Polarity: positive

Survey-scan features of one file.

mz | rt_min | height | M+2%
471.903 | 2.94 | 3.2e3 | -
443.871 | 2.94 | 3.1e3 | -
598.565 | 2.94 | 2.1e3 | -
710.842 | 2.94 | 9.0e3 | -
475.224 | 2.94 | 7.3e3 | -
474.975 | 2.94 | 6.9e3 | -
728.815 | 2.94 | 5.3e3 | -
632.961 | 2.94 | 5.1e3 | -
837.783 | 2.94 | 4.1e3 | -
528.787 | 2.94 | 2.7e3 | -
598.714 | 2.94 | 2.2e3 | -
419.720 | 2.94 | 2.1e3 | -
400.574 | 2.95 | 5.4e3 | -
600.348 | 2.95 | 5.1e3 | -
516.475 | 2.95 | 5.0e3 | -
731.822 | 2.95 | 4.0e3 | -
610.846 | 2.95 | 4.0e3 | -
837.987 | 2.95 | 3.2e3 | -
473.564 | 2.95 | 3.2e3 | -
514.802 | 2.95 | 3.2e3 | -
579.919 | 2.95 | 3.1e3 | -
520.736 | 2.95 | 2.8e3 | -
516.880 | 2.95 | 2.6e3 | -
642.993 | 2.95 | 2.5e3 | -
602.528 | 2.95 | 2.4e3 | -
480.887 | 2.95 | 2.2e3 | -
602.728 | 2.95 | 2.1e3 | -
516.277 | 2.95 | 5.7e3 | -
645.343 | 2.95 | 5.7e3 | -
516.676 | 2.95 | 5.1e3 | -
648.332 | 2.95 | 4.1e3 | -
720.833 | 2.95 | 3.9e3 | -
599.972 | 2.95 | 2.7e3 | -
522.741 | 2.95 | 2.2e3 | -
482.500 | 2.95 | 2.0e3 | -
537.805 | 2.96 | 3.1e3 | -
586.301 | 2.96 | 3.1e3 | -
567.248 | 2.96 | 2.7e3 | -
743.332 | 2.96 | 2.6e3 | -
703.366 | 2.96 | 2.2e3 | -
348.825 | 2.96 | 2.1e3 | -
645.089 | 2.96 | 2.9e3 | -
585.810 | 2.96 | 2.6e3 | -
422.550 | 2.96 | 2.4e3 | -
567.503 | 2.96 | 2.4e3 | -
803.317 | 2.96 | 2.4e3 | -
685.356 | 2.96 | 2.0e3 | -
384.208 | 2.97 | 7.0e3 | -
616.713 | 2.97 | 2.5e3 | -
713.550 | 2.97 | 2.3e3 | -
713.751 | 2.97 | 2.3e3 | -
396.857 | 2.97 | 2.1e3 | -
564.358 | 2.97 | 1.2e4 | -
761.143 | 2.97 | 9.1e3 | -
609.319 | 2.97 | 8.1e3 | -
609.119 | 2.97 | 7.9e3 | -
569.315 | 2.97 | 6.5e3 | -
575.810 | 2.97 | 5.1e3 | -
608.918 | 2.97 | 5.0e3 | -
609.518 | 2.97 | 4.6e3 | -
244.216 | 2.97 | 3.1e3 | -
770.631 | 2.97 | 2.8e3 | -
609.719 | 2.97 | 2.7e3 | -
713.962 | 2.97 | 2.4e3 | -
760.888 | 2.98 | 4.9e3 | -
276.126 | 2.98 | 4.1e3 | -
616.910 | 2.98 | 2.9e3 | -
618.090 | 2.98 | 2.2e3 | -
628.583 | 2.98 | 6.4e3 | -
425.496 | 2.98 | 6.1e3 | -
566.994 | 2.98 | 5.7e3 | -
425.747 | 2.98 | 5.7e3 | -
574.806 | 2.98 | 3.0e3 | -
837.103 | 2.98 | 2.8e3 | -
782.793 | 2.98 | 2.3e3 | -
782.995 | 2.98 | 2.1e3 | -
628.335 | 2.99 | 7.5e3 | -
611.969 | 2.99 | 6.8e3 | -
444.182 | 2.99 | 5.9e3 | -
628.079 | 2.99 | 4.4e3 | -
575.301 | 2.99 | 4.4e3 | -
563.168 | 2.99 | 4.0e3 | -
218.974 | 2.99 | 3.4e3 | -
499.502 | 2.99 | 3.3e3 | -
637.816 | 2.99 | 2.9e3 | -
499.255 | 2.99 | 2.9e3 | -
468.971 | 2.99 | 2.4e3 | -
641.630 | 2.99 | 2.1e3 | -
459.978 | 3.00 | 3.8e3 | -
674.859 | 3.00 | 3.0e3 | -
674.607 | 3.00 | 2.3e3 | -
381.849 | 3.00 | 6.3e3 | -
572.271 | 3.00 | 4.8e3 | -
183.186 | 3.00 | 2.1e3 | -
468.243 | 3.01 | 2.3e3 | -
809.431 | 3.01 | 1.0e4 | -
552.608 | 3.01 | 8.2e3 | -
596.798 | 3.01 | 7.5e3 | -
414.956 | 3.01 | 3.8e3 | -
218.977 | 3.01 | 3.2e3 | -
